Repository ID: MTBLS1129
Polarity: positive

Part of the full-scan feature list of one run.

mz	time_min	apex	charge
607.300	3.61	4.7e3	2
703.573	3.62	1.0e4	-
725.546	3.62	4.6e3	-
149.060	3.62	1.5e4	-
371.266	3.62	6.2e3	-
295.049	3.62	4.4e3	-
656.060	3.63	2.0e4	2
525.052	3.63	1.5e4	-
655.809	3.63	1.2e4	2
525.456	3.63	7.0e3	-
874.075	3.63	5.9e3	3
869.080	3.63	5.7e3	-
861.426	3.63	3.2e4	3
525.250	3.63	1.1e4	-
524.853	3.63	1.0e4	-
868.763	3.63	4.5e3	-
869.419	3.63	4.3e3	-
736.145	3.64	7.9e3	-
312.155	3.64	5.3e3	-
736.396	3.64	1.5e4	-
736.647	3.64	1.4e4	-
441.246	3.64	5.4e3	-
786.424	3.64	4.8e3	3
796.771	3.65	5.9e3	2
788.930	3.65	5.6e3	2
788.672	3.65	4.4e3	-
112.978	3.65	1.4e4	-
798.928	3.67	6.6e3	2
799.099	3.67	5.3e3	3
199.189	3.67	4.7e3	-
884.881	3.68	1.9e4	-
711.399	3.68	1.9e4	2
218.151	3.68	5.0e3	-
725.552	3.68	4.9e3	-
737.403	3.68	2.6e4	-
884.676	3.68	2.2e4	-
737.236	3.68	1.9e4	3
884.479	3.68	1.8e4	-
737.737	3.68	1.6e4	-
885.078	3.68	1.3e4	-
737.057	3.68	1.2e4	-
885.280	3.68	7.0e3	-
744.367	3.68	5.4e3	-
743.895	3.68	5.2e3	-
749.352	3.68	4.9e3	3
799.110	3.68	4.8e3	2
736.702	3.69	8.0e3	-
884.271	3.69	7.3e3	-
562.515	3.69	5.3e3	-
562.267	3.69	5.2e3	2
726.656	3.70	4.4e3	-
82.014	3.71	5.5e3	-
272.933	3.72	7.6e3	-
857.465	3.73	7.0e3	3
818.778	3.73	6.8e3	3
782.565	3.74	6.2e3	-
783.586	3.74	4.4e3	-
272.936	3.75	7.2e3	-
837.256	3.76	4.7e3	-
279.092	3.77	8.4e3	-
237.002	3.77	5.2e3	-
773.170	3.77	1.1e4	-
921.873	3.77	1.1e4	-
921.478	3.77	8.7e3	1
768.742	3.77	7.6e3	-
946.497	3.77	7.6e3	-
853.460	3.77	7.5e3	-
772.910	3.77	6.7e3	2
946.700	3.77	6.2e3	-
853.659	3.77	5.5e3	-
853.255	3.77	5.5e3	-
892.989	3.77	4.8e3	2
914.493	3.78	3.7e4	-
761.582	3.78	2.6e4	1
914.693	3.78	2.1e4	-
768.240	3.78	1.9e4	-
913.689	3.78	1.7e4	-
921.883	3.78	1.2e4	-
768.070	3.78	1.2e4	3
921.680	3.78	1.1e4	-
768.572	3.78	1.1e4	-
773.159	3.78	1.0e4	-
921.488	3.78	8.0e3	-
922.081	3.78	7.7e3	-
788.919	3.78	7.4e3	-
789.088	3.78	6.7e3	-
765.576	3.78	6.6e3	-
893.242	3.78	6.0e3	-
765.407	3.78	5.7e3	3
658.777	3.78	5.6e3	-
653.213	3.78	5.2e3	-
918.893	3.78	5.1e3	-
653.359	3.78	5.0e3	-
922.282	3.78	4.7e3	-
946.304	3.78	4.6e3	-
918.491	3.78	5.4e3	-
658.491	3.78	5.3e3	-
236.999	3.78	4.6e3	-
765.903	3.78	4.4e3	-
929.487	3.79	7.2e3	-
658.630	3.79	5.7e3	-
385.147	3.79	3.4e4	1
818.730	3.80	6.7e3	3
780.546	3.80	5.5e3	-
204.174	3.82	4.6e3	-
872.223	3.83	1.9e4	-
871.972	3.83	1.8e4	2
844.250	3.83	1.1e4	-
844.448	3.83	1.0e4	-
844.045	3.83	8.8e3	-
871.723	3.83	8.7e3	1
844.652	3.83	6.1e3	-
697.780	3.83	5.7e3	-
705.576	3.83	4.6e3	-
843.845	3.83	4.6e3	-
124.087	3.84	5.4e3	-
732.552	3.84	4.8e3	-
398.761	3.84	4.7e3	2
785.043	3.85	6.2e3	3
361.202	3.86	1.0e4	-
866.663	3.86	5.9e3	-
236.999	3.86	4.7e3	-
393.222	3.87	7.2e3	-
866.869	3.87	7.1e3	-
783.570	3.87	6.1e3	-
648.844	3.87	5.2e3	-
906.816	3.87	4.4e3	-
786.408	3.90	5.1e3	-
822.769	3.90	4.5e3	-
786.592	3.90	9.3e3	-
986.912	3.90	5.0e3	-
822.599	3.91	6.2e3	-
237.002	3.91	4.4e3	-
783.560	3.91	6.9e3	-
723.521	3.93	6.1e3	-
908.991	3.93	1.6e4	-
908.738	3.93	1.6e4	2
908.493	3.93	7.5e3	1
725.537	3.93	6.2e3	-
399.769	3.93	5.8e3	-
808.576	3.93	5.0e3	-
780.551	3.94	9.0e3	-
751.692	3.94	5.3e3	-
782.566	3.94	1.5e4	-
900.416	3.94	1.3e4	-
774.912	3.95	1.3e4	-
787.616	3.95	6.8e3	-
806.560	3.95	5.1e3	-
763.256	3.95	4.9e3	-
758.565	3.95	1.6e4	-
836.617	3.95	4.5e3	-
834.597	3.96	8.4e3	-
942.160	3.96	6.6e3	-
758.999	3.96	4.6e3	-
724.528	3.96	4.4e3	-
841.726	3.96	1.2e4	-
801.057	3.96	8.1e3	-
783.569	3.96	7.8e3	-
831.559	3.96	7.1e3	-
678.303	3.96	5.0e3	-
890.589	3.97	2.2e4	-
832.207	3.97	5.6e3	-
832.336	3.97	4.6e3	-
841.391	3.97	3.5e4	-
797.219	3.97	3.2e4	-
757.205	3.97	3.2e4	-
841.503	3.97	2.7e4	-
760.582	3.97	2.2e4	-
946.621	3.97	1.1e4	-
739.962	3.97	5.2e3	-
786.603	3.98	1.2e4	-
723.383	3.98	1.0e4	-
723.524	3.98	7.4e3	-
830.364	3.98	5.6e3	-
798.053	3.98	4.5e3	-
802.187	3.98	4.4e3	-
757.456	3.98	2.5e4	-
785.592	3.98	7.7e3	-
740.082	3.98	4.7e3	-
948.305	3.98	4.4e3	-
678.183	3.99	4.8e3	-
762.590	3.99	4.6e3	-
759.570	3.99	9.4e3	-
784.573	4.00	7.1e3	-
808.576	4.00	5.5e3	-
832.714	4.01	8.2e3	-
198.940	4.01	1.5e4	-
774.845	4.02	9.4e3	-
794.273	4.03	2.0e4	-
756.545	4.03	1.8e4	-
722.339	4.03	1.4e4	-
936.556	4.03	7.4e3	-
690.234	4.03	6.1e3	-
690.364	4.03	4.7e3	-
795.804	4.03	4.5e3	-
794.574	4.03	8.5e3	-
797.215	4.04	1.7e4	-
414.336	4.04	7.0e3	-
796.951	4.05	1.3e4	-
788.625	4.05	5.7e3	-
810.596	4.05	8.8e3	-
759.570	4.05	6.5e3	-
774.915	4.06	6.0e3	-
832.710	4.07	5.2e3	-
846.944	4.07	9.6e3	-
841.615	4.07	7.0e3	-
846.776	4.08	7.4e3	3
810.598	4.08	7.0e3	-
847.288	4.08	6.3e3	-
992.647	4.08	7.7e3	-
366.140	4.08	7.2e3	-
786.599	4.08	6.6e3	-
400.124	4.08	6.3e3	-
621.213	4.09	1.0e4	-
841.507	4.09	9.2e3	-
512.196	4.09	9.6e3	-
783.564	4.09	5.4e3	-
830.543	4.10	6.4e3	-
427.268	4.10	4.6e3	-
758.561	4.12	8.4e3	-
761.585	4.12	6.9e3	-
296.119	4.13	5.3e3	-
929.317	4.14	5.1e3	-
299.110	4.14	4.5e3	-
794.273	4.14	7.9e3	-
992.647	4.15	4.9e3	-
279.096	4.15	7.2e3	-
988.826	4.15	6.2e3	-
783.261	4.15	5.3e3	-
988.944	4.16	4.6e3	-
786.601	4.19	6.5e3	-
882.402	4.19	5.9e3	-
393.226	4.20	6.0e3	-
885.570	4.21	4.5e3	-
487.156	4.21	5.5e3	-
797.325	4.22	4.7e3	-
266.174	4.23	9.4e3	-
226.182	4.23	5.7e3	-
794.279	4.23	5.6e3	-
788.622	4.24	4.3e3	-
279.092	4.25	7.5e3	-
760.582	4.26	9.0e3	-
890.757	4.26	4.4e3	-
841.386	4.27	5.4e3	-
852.041	4.27	5.6e3	-
929.497	4.27	5.3e3	-
479.143	4.28	2.5e4	1
929.314	4.28	1.1e4	-
797.107	4.29	5.4e3	-
721.294	4.29	4.4e3	-
202.217	4.29	8.3e3	-
290.075	4.29	7.3e3	-
398.341	4.29	7.0e3	-
929.043	4.30	8.7e3	-
786.419	4.30	5.4e3	-
353.230	4.31	2.5e4	1
369.196	4.31	5.5e3	-
261.110	4.32	2.9e4	1
782.566	4.33	7.2e3	-
262.239	4.35	1.0e4	-
786.615	4.36	4.7e3	-
272.936	4.38	6.5e3	-
237.002	4.38	5.0e3	-
279.096	4.39	7.9e3	-
231.907	4.40	5.9e3	-
216.101	4.41	4.4e3	-
181.086	4.43	4.4e3	-
177.954	4.44	4.6e3	-
782.556	4.46	4.3e3	-
657.234	4.48	7.1e3	1
758.567	4.48	5.0e3	-
237.002	4.49	4.9e3	-
298.043	4.51	3.6e4	-
241.981	4.51	2.4e4	-
188.919	4.51	1.4e4	-
231.907	4.51	8.4e3	-
151.033	4.51	7.7e3	-
279.092	4.54	7.9e3	1
272.933	4.56	6.5e3	-
557.220	4.56	1.8e4	1
199.186	4.57	4.7e3	-
177.951	4.58	4.4e3	-
287.173	4.60	6.7e3	-
199.190	4.60	4.9e3	-
236.999	4.62	5.3e3	-
367.135	4.63	5.6e3	-
126.990	4.63	4.4e3	-
250.177	4.64	1.1e4	-
279.092	4.67	1.1e4	1
237.002	4.67	5.1e3	-
301.075	4.67	4.6e3	-
271.188	4.70	9.6e3	-
272.933	4.70	6.8e3	-
247.176	4.72	5.3e3	-
467.466	4.73	6.1e3	1
292.154	4.73	1.7e4	1
782.563	4.74	4.7e3	-
126.994	4.74	4.5e3	-
237.002	4.75	6.1e3	-
156.041	4.76	9.4e3	2
236.999	4.77	5.9e3	-
359.290	4.78	4.8e3	-
177.953	4.81	5.0e3	-
128.019	4.82	9.3e3	-
143.997	4.83	2.6e4	-
353.157	4.83	1.2e4	1
126.991	4.86	4.6e3	-
309.132	4.86	3.5e4	1
365.277	4.87	5.9e3	-
218.151	4.87	5.1e3	-
130.967	4.89	2.9e4	-
299.183	4.90	3.0e4	1
288.287	4.90	4.9e3	-
272.936	4.92	7.4e3	-
218.154	4.93	4.7e3	-
357.084	4.96	1.2e4	2
348.080	4.96	1.1e4	2
272.936	4.96	7.6e3	-
279.092	4.96	6.7e3	-
126.990	4.96	4.8e3	-
700.127	4.97	1.7e4	1
684.161	4.97	1.6e4	1
616.624	4.97	1.2e4	-
336.570	4.97	8.9e3	2
557.162	4.97	5.7e3	1
656.165	4.97	4.8e3	1
358.229	4.97	5.1e3	-
288.291	4.98	8.7e3	-
557.168	4.98	5.1e3	-
385.304	4.98	5.4e3	-
245.080	4.99	4.9e3	-
82.014	4.99	6.3e3	-
298.044	5.01	3.7e4	-
241.981	5.01	1.8e4	-
198.940	5.01	1.5e4	-
188.918	5.01	1.4e4	-
318.880	5.01	1.2e4	-
316.054	5.01	1.2e4	-
101.950	5.01	1.1e4	-
375.214	5.01	5.3e3	-
100.110	5.01	4.4e3	-
110.008	5.02	1.6e4	-
218.151	5.06	5.1e3	-
208.943	5.07	6.4e3	-
215.093	5.07	4.9e3	-
231.907	5.07	6.3e3	-
147.035	5.07	4.5e3	-
126.990	5.08	4.7e3	-
288.291	5.08	3.7e4	1
158.961	5.08	1.0e4	-
272.933	5.09	7.4e3	-
244.264	5.10	5.4e3	-
535.204	5.11	2.3e4	1
318.105	5.11	1.2e4	1
139.018	5.11	5.2e3	-
254.249	5.14	3.7e4	1
214.252	5.15	1.8e4	-
350.985	5.16	6.0e3	-
348.988	5.17	6.5e3	-
388.304	5.18	6.7e3	1
327.177	5.19	8.0e3	1
256.299	5.19	7.3e3	-
272.933	5.21	7.8e3	-
228.267	5.21	6.1e3	-
230.246	5.22	2.8e4	1
158.027	5.22	2.8e4	-
177.953	5.22	4.4e3	-
344.280	5.23	6.0e3	-
372.242	5.23	5.0e3	1
236.999	5.23	5.9e3	-
372.246	5.23	4.4e3	1
142.976	5.24	3.5e4	-
231.907	5.26	6.9e3	-
238.216	5.28	5.8e3	-
462.341	5.28	4.4e3	-
839.668	5.28	7.0e3	-
839.261	5.28	6.4e3	1
839.863	5.28	5.1e3	-
847.053	5.28	5.1e3	-
847.252	5.28	4.4e3	-
839.463	5.29	8.6e3	-
320.255	5.32	4.4e3	-
174.127	5.32	2.9e4	1
298.274	5.33	8.4e3	1
324.235	5.34	1.8e4	1
168.028	5.35	4.5e3	-
123.040	5.36	1.2e4	-
160.986	5.36	6.7e3	-
231.910	5.38	6.3e3	-
272.933	5.40	8.0e3	-
437.192	5.41	2.3e4	1
453.165	5.41	6.9e3	1
415.211	5.42	6.9e3	1
453.174	5.42	6.1e3	-
236.999	5.42	5.6e3	-
414.322	5.42	5.1e3	-
126.990	5.43	4.7e3	-
429.368	5.43	2.2e4	1
268.264	5.43	1.8e4	-
603.533	5.43	4.3e3	-
